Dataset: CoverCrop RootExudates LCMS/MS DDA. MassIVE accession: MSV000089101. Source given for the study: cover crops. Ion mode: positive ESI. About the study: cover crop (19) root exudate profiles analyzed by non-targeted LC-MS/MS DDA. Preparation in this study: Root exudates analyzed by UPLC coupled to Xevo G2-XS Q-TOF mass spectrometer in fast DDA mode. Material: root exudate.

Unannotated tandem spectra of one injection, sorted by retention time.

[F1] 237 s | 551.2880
mass <- c(70.068, 114.090, 127.041, 195.143, 209.121, 253.036, 254.064, 279.105, 281.146, 289.156, 354.139, 394.235, 413.109, 427.291, 461.896, 490.180, 521.352, 521.385, 533.261, 533.303, 534.262, 540.357)
I <- c(58, 51, 49, 57, 67, 59, 61, 63, 75, 54, 55, 95, 64, 76, 54, 62, 100, 95, 50, 72, 54, 55)

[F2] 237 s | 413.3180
mass <- c(114.092, 126.095, 132.074, 149.024, 209.091, 210.161, 213.197, 215.089, 218.131, 223.147, 236.074, 252.126, 265.223, 279.253, 280.208, 282.187, 289.105, 378.312, 379.313, 396.331, 397.325, 413.317)
I <- c(90, 34, 52, 38, 37, 44, 41, 37, 37, 42, 56, 57, 60, 33, 42, 41, 53, 76, 39, 53, 36, 100)

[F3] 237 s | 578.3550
mass <- c(72.085, 84.051, 105.036, 112.122, 194.066, 235.152, 283.031, 297.177, 307.154, 307.166, 349.149, 354.241, 358.116, 372.162, 461.193, 462.156, 487.133, 488.140, 521.244, 535.386, 562.306, 578.355)
I <- c(13, 28, 28, 20, 47, 15, 16, 15, 20, 13, 15, 16, 14, 17, 14, 14, 16, 14, 15, 22, 16, 100)

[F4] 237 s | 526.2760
mass <- c(135.088, 208.131, 219.014, 222.086, 226.142, 239.087, 244.155, 246.130, 247.130, 256.133, 332.063, 372.178, 426.455, 472.271, 473.278, 482.172, 490.278, 491.276, 508.288, 509.301, 510.239, 526.271)
I <- c(16, 73, 14, 13, 20, 11, 34, 12, 16, 14, 13, 10, 19, 45, 20, 16, 100, 20, 34, 26, 19, 26)

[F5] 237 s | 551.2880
mass <- c(91.063, 192.109, 225.092, 245.119, 261.057, 281.152, 290.110, 293.152, 358.155, 394.238, 410.162, 418.923, 436.121, 460.232, 479.331, 509.326, 520.347, 521.353, 524.216, 533.258, 533.340, 534.243)
I <- c(42, 28, 29, 39, 33, 30, 81, 29, 34, 35, 35, 41, 31, 29, 50, 38, 32, 100, 54, 65, 39, 31)

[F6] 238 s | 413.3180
mass <- c(100.113, 112.111, 113.108, 114.095, 175.120, 196.171, 213.195, 214.200, 230.225, 241.059, 255.145, 272.232, 360.312, 370.166, 378.310, 378.325, 395.101, 395.177, 396.208, 396.311, 396.326, 397.139)
I <- c(78, 33, 20, 85, 23, 23, 100, 27, 57, 20, 20, 20, 23, 30, 67, 38, 35, 23, 29, 25, 73, 20)

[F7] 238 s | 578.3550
mass <- c(183.161, 242.115, 261.140, 306.158, 340.089, 356.118, 385.124, 391.039, 393.222, 421.280, 450.194, 451.305, 496.105, 508.057, 519.250, 520.045, 529.677, 560.307, 561.182, 562.207, 576.226, 578.352)
I <- c(7, 12, 8, 8, 9, 7, 8, 8, 7, 9, 8, 9, 12, 7, 9, 7, 9, 9, 9, 8, 7, 100)

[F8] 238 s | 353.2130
mass <- c(107.051, 111.055, 114.090, 117.067, 141.066, 153.064, 153.075, 154.069, 193.133, 195.160, 202.088, 211.144, 223.145, 235.145, 236.159, 244.097, 253.157, 254.174, 265.141, 271.154, 291.065, 336.115)
I <- c(26, 34, 54, 18, 42, 40, 26, 24, 83, 18, 17, 44, 50, 95, 19, 16, 100, 22, 58, 21, 18, 23)

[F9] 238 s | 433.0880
mass <- c(112.110, 113.126, 119.088, 127.040, 128.058, 159.091, 178.134, 190.038, 191.083, 211.088, 234.155, 261.113, 271.059, 272.060, 291.088, 313.070, 317.094, 324.151, 343.102, 390.148, 398.216, 416.137)
I <- c(5, 3, 3, 4, 7, 3, 8, 5, 3, 3, 4, 3, 100, 8, 3, 4, 4, 3, 5, 3, 3, 3)

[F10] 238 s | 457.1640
mass <- c(88.039, 89.058, 111.042, 133.087, 189.085, 190.116, 192.136, 210.144, 244.143, 293.025, 293.195, 313.109, 327.228, 351.100, 358.174, 360.149, 363.139, 397.149, 404.169, 414.251, 422.243, 453.154)
I <- c(17, 19, 9, 100, 8, 8, 9, 11, 12, 16, 9, 10, 16, 8, 9, 12, 9, 9, 9, 11, 9, 8)

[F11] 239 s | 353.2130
mass <- c(112.110, 114.093, 121.065, 131.042, 153.066, 171.086, 172.164, 193.136, 210.083, 223.136, 223.147, 227.180, 235.141, 253.149, 253.158, 290.174, 307.210, 325.047, 335.156, 335.238, 336.190, 353.217)
I <- c(24, 33, 17, 19, 77, 19, 36, 44, 18, 29, 39, 15, 51, 42, 100, 16, 17, 15, 26, 20, 24, 23)

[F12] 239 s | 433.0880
mass <- c(84.086, 100.115, 120.092, 150.094, 155.058, 157.114, 178.125, 185.985, 200.154, 201.091, 211.157, 213.028, 271.061, 271.076, 272.064, 273.137, 288.144, 291.109, 351.189, 353.151, 374.142, 398.216)
I <- c(7, 6, 9, 7, 8, 10, 11, 6, 9, 8, 7, 6, 100, 27, 10, 7, 12, 12, 8, 6, 7, 6)
